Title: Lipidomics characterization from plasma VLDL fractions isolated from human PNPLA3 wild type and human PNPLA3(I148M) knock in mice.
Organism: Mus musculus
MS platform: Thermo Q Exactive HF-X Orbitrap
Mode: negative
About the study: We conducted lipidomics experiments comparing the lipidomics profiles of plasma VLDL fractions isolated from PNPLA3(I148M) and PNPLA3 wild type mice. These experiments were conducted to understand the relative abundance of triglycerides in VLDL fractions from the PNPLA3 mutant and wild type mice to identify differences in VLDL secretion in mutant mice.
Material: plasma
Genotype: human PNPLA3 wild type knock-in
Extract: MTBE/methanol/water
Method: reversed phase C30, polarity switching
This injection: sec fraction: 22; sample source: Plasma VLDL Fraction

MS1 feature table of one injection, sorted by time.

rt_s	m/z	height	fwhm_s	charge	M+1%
1516	314.109	1.0e5	37	-	-
1517	317.966	1.3e5	10	-	-
1517	327.093	8.0e4	13	-	-
1518	248.730	1.0e5	7	-	-
1518	467.948	8.4e4	9	-	-
1518	278.111	1.8e5	10	-	-
1518	253.089	1.7e5	6	-	-
1518	224.967	1.2e5	11	-	-
1518	257.126	1.1e5	12	-	-
1518	219.110	1.1e5	10	-	-
1518	535.936	8.6e4	5	-	-
1518	313.114	8.5e4	6	-	-
1519	439.889	2.0e5	7	-	-
1519	266.910	1.4e5	11	-	-
1519	413.141	1.4e5	4	-	-
1519	200.919	1.4e5	39	-	-
1519	510.883	1.3e5	4	-	-
1519	304.127	1.1e5	30	-	-
1519	213.099	9.4e4	13	-	-
1519	229.937	9.2e4	24	-	-
1519	286.116	8.7e4	14	-	-
1519	262.117	8.7e4	5	-	-
1519	425.141	8.1e4	9	-	-
1520	397.146	2.2e5	7	-	-
1520	272.137	2.1e5	6	-	-
1520	430.929	2.0e5	7	-	-
1520	446.906	1.9e5	10	-	-
1520	248.941	1.8e5	11	-	-
1520	356.120	1.8e5	7	-	-
1520	353.955	1.8e5	10	-	-
1520	258.121	1.6e5	9	-	-
1520	311.098	1.5e5	5	-	-
1520	345.154	1.4e5	5	-	-
1520	318.142	1.4e5	8	-	-
1520	229.131	1.3e5	7	-	-
1520	381.151	1.3e5	12	-	-
1520	373.185	1.3e5	7	-	-
1520	385.147	1.3e5	8	-	-
1520	792.862	1.2e5	5	-	-
1520	390.871	1.1e5	10	-	-
1520	327.179	1.1e5	5	-	-
1520	435.895	1.1e5	5	-	-
1520	311.148	1.1e5	7	-	-
1520	439.207	1.0e5	9	-	-
1520	321.132	9.6e4	4	-	-
1520	208.073	9.4e4	18	-	-
1520	317.158	9.2e4	4	-	-
1520	275.137	9.1e4	6	-	-
1520	345.103	8.6e4	13	-	-
1520	430.992	8.4e4	6	-	-
1520	276.131	7.9e4	6	-	-
1520	361.149	7.0e4	4	-	-
1520	355.137	6.7e4	9	-	-
1520	288.132	6.5e4	6	-	-
1520	425.191	6.5e4	6	-	-
1520	399.960	5.6e4	4	-	-
1521	295.016	1.9e5	8	-	-
1521	333.154	1.7e5	7	-	-
1521	400.910	1.6e5	5	-	-
1521	347.169	1.6e5	6	-	-
1521	229.916	1.6e5	13	-	-
1521	287.148	1.4e5	7	-	-
1521	315.143	1.4e5	10	-	-
1521	514.894	1.3e5	11	-	-
1521	301.163	1.3e5	4	-	-
1521	325.164	1.3e5	5	-	-
1521	416.190	1.1e5	4	-	-
1521	507.876	1.1e5	5	-	-
1521	285.967	1.0e5	5	-	-
1521	401.141	9.9e4	8	-	-
1521	357.190	9.1e4	4	-	-
1521	245.126	8.2e4	7	-	-
1521	216.112	7.1e4	7	-	-
1521	426.174	6.5e4	5	-	-
1522	411.162	2.1e5	7	-	-
1522	341.158	1.9e5	9	-	-
1522	439.156	1.7e5	7	-	-
1522	327.143	1.7e5	9	-	-
1522	369.153	1.6e5	6	-	-
1522	457.217	1.6e5	4	-	-
1522	332.922	1.6e5	7	-	-
1522	344.119	1.6e5	7	-	-
1522	386.180	1.5e5	7	-	-
1522	441.172	1.5e5	5	-	-
1522	236.930	1.4e5	54	-	-
1522	355.174	1.3e5	10	-	-
1522	468.898	1.2e5	7	-	-
1522	427.207	1.2e5	5	-	-
1522	536.885	1.1e5	7	-	-
1522	443.202	1.1e5	4	-	-
1522	343.995	1.1e5	8	-	-
1522	400.195	1.1e5	4	-	-
1522	441.222	1.0e5	7	-	-
1522	260.916	9.5e4	7	-	-
1522	213.049	9.4e4	6	-	-
1522	487.228	8.6e4	4	-	-
1522	297.168	8.5e4	4	-	-
1522	270.121	8.3e4	8	-	-
1522	373.148	7.5e4	6	-	-
1522	483.196	7.5e4	5	-	-
1522	235.919	6.8e4	8	-	-
1522	349.140	6.7e4	9	-	-
1522	315.131	6.7e4	7	-	-
1522	284.137	6.0e4	4	-	-
1523	264.935	2.1e5	7	-	-
1523	429.173	1.9e5	8	-	-
1523	385.185	1.4e5	6	-	-
1523	498.917	1.4e5	4	-	-
1523	398.180	1.4e5	5	-	-
1523	259.105	1.3e5	12	-	-
1523	379.151	1.3e5	8	-	-
1523	363.004	1.2e5	7	-	-
1523	401.179	1.1e5	5	-	-
1523	339.179	1.0e5	6	-	-
1523	323.148	9.8e4	4	-	-
1523	227.900	9.4e4	8	-	-
1523	300.132	8.9e4	8	-	-
1523	469.167	8.8e4	5	-	-
1523	384.164	8.6e4	4	-	-
1523	473.213	8.0e4	5	-	-
1523	254.917	7.2e4	6	-	-
1523	247.983	6.0e4	6	-	-
1524	296.135	2.2e5	5	-	-
1524	367.907	1.8e5	9	-	-
1524	276.974	1.6e5	4	-	-
1524	387.164	1.3e5	11	-	-
1524	441.136	1.2e5	11	-	-
1524	471.233	9.0e4	5	-	-
1524	301.153	8.6e4	7	-	-
1525	248.949	1.3e5	7	-	-
1525	250.981	1.2e5	30	-	-
1525	202.918	1.0e5	12	-	-
1525	273.085	9.9e4	10	-	-
1525	361.185	8.5e4	7	-	-
1525	493.820	6.7e4	9	-	-
1525	233.931	2.2e5	12	-	-
1525	245.089	9.3e4	9	-	-
1526	259.936	1.9e5	8	-	-
1526	272.960	9.2e4	9	-	-
1527	249.002	1.8e5	17	-	-
1527	303.887	1.1e5	13	-	-
1527	301.889	1.0e5	13	-	-
1531	224.967	9.4e4	6	-	-
1533	212.911	1.7e5	18	-	-
1534	225.897	1.8e5	4	-	-
1534	265.071	1.1e5	35	-	-
1537	288.937	1.4e5	19	-	-
1542	203.060	1.0e5	32	-	-
1542	226.918	6.8e4	22	-	-
1542	248.730	5.7e4	26	-	-
1543	508.877	5.4e4	22	-	-
1544	227.894	2.0e5	7	-	-
1544	557.835	1.2e5	7	-	-
1544	219.878	8.7e4	26	-	-
1545	440.889	1.1e5	39	-	-
1546	372.902	1.6e5	28	-	-
1548	434.872	6.5e4	19	-	-
1548	570.848	5.6e4	23	-	-
1550	222.878	1.6e5	5	-	-
1550	220.877	1.3e5	11	-	-
1550	216.880	1.3e5	4	-	-
1550	390.871	1.2e5	5	-	-
1550	233.126	1.2e5	33	-	-
1550	218.878	7.1e4	10	-	-
1550	224.880	7.0e4	5	-	-
1550	498.787	5.9e4	7	-	-
1550	365.885	5.8e4	27	-	-
1553	249.042	2.1e5	6	-	-
1554	248.945	9.2e4	41	-	-
1554	502.860	6.0e4	18	-	-
1554	215.129	5.7e4	32	-	-
1557	248.897	1.9e5	4	-	-
1559	352.854	1.7e5	5	-	-
1559	248.950	8.0e4	8	-	-
1559	348.860	5.8e4	6	-	-
1559	217.865	5.5e4	8	-	-
1562	249.042	2.0e5	8	-	-
1562	225.897	1.2e5	4	-	-
1566	249.006	1.1e5	43	-	-
1577	249.002	1.1e5	33	-	-
1582	248.904	1.9e5	14	-	-
1585	248.897	1.7e5	5	-	-
1588	224.967	5.6e4	23	-	-
1589	303.914	1.9e5	7	-	-
1589	236.930	1.6e5	4	-	-
1589	249.050	1.3e5	10	-	-
1589	209.927	7.0e4	9	-	-
1589	248.730	5.8e4	33	-	-
1589	237.931	5.3e4	13	-	-
1593	249.964	5.4e4	108	-	-
1600	224.963	7.0e4	43	-	-
1602	249.049	1.8e5	5	-	-
1606	249.007	8.9e4	21	-	-
1608	248.897	1.2e5	4	-	-
1610	248.905	1.2e5	4	-	-
1617	249.049	2.0e5	6	-	-
1619	202.918	1.2e5	91	-	-
1619	326.866	8.6e4	7	-	-
1619	248.850	1.8e5	5	-	-
1619	299.919	1.5e5	4	-	-
1619	250.981	1.4e5	4	-	-
1619	256.881	9.6e4	8	-	-
1619	285.909	9.3e4	5	-	-
1619	250.847	9.2e4	7	-	-
1619	239.903	5.6e4	35	-	-
1621	248.997	7.2e4	42	-	-
1622	248.730	5.3e4	16	-	-
1624	248.949	7.6e4	4	-	-
1625	249.002	7.8e4	11	-	-
1637	248.897	1.8e5	25	-	-
1637	200.919	1.5e5	78	-	-
1638	258.878	6.0e4	31	-	-
1641	249.002	9.4e4	22	-	-
1641	237.931	6.8e4	16	-	-
1648	209.926	7.3e4	11	-	-
1648	239.903	6.0e4	40	-	-
1652	225.897	2.0e5	10	-	-
1652	303.914	8.9e4	8	-	-
1652	248.950	8.1e4	13	-	-
1653	246.853	1.2e5	11	-	-
1657	249.050	2.1e5	6	-	-
1659	248.730	5.4e4	8	-	-
1662	224.966	7.2e4	36	-	-
1663	258.916	5.7e4	28	-	-
1665	227.793	7.3e4	54	-	-
1667	248.938	5.6e4	13	-	-
1668	248.941	1.2e5	73	-	-
1668	237.931	5.8e4	14	-	-
1669	248.950	9.1e4	10	-	-
1669	438.808	5.3e4	8	-	-
1671	316.949	5.4e4	12	-	-
1672	225.897	1.1e5	6	-	-
1672	226.966	5.3e4	71	-	-
1675	248.950	8.9e4	7	-	-
1675	256.881	5.8e4	10	-	-
1675	446.768	5.3e4	30	-	-
1680	281.084	5.5e4	22	-	-
1680	249.964	5.2e4	20	-	-
1681	224.966	8.0e4	20	-	-
1682	256.881	5.5e4	6	-	-
1682	235.919	5.3e4	38	-	-
1692	248.945	1.2e5	44	-	-
1696	304.915	5.7e4	11	-	-
1698	248.731	6.4e4	30	-	-
1703	248.997	1.2e5	23	-	-
1703	249.010	6.8e4	9	-	-
1704	232.932	1.6e5	5	-	-
1704	248.850	1.3e5	6	-	-
1704	205.839	1.1e5	3	-	-
1704	209.926	1.1e5	6	-	-
1704	224.962	9.2e4	28	-	-
1704	326.866	8.4e4	9	-	-
1704	239.903	6.9e4	8	-	-
1704	256.881	6.8e4	21	-	-
1705	250.847	1.0e5	12	-	-
1709	224.966	7.8e4	4	-	-
1712	245.989	5.3e4	15	-	-
1713	304.914	5.9e4	16	-	-
1714	229.038	5.5e4	8	-	-
1714	212.895	5.3e4	22	-	-
1715	265.071	5.3e4	17	-	-
1717	249.964	5.6e4	16	-	-
1721	224.965	8.3e4	10	-	-
1721	303.914	6.4e4	16	-	-
1721	205.839	5.2e4	13	-	-
1722	232.932	6.1e4	11	-	-
1722	242.176	5.9e4	25	-	-
1728	248.945	1.7e5	14	-	-
1728	235.933	5.4e4	31	-	-
1728	394.818	5.3e4	7	-	-
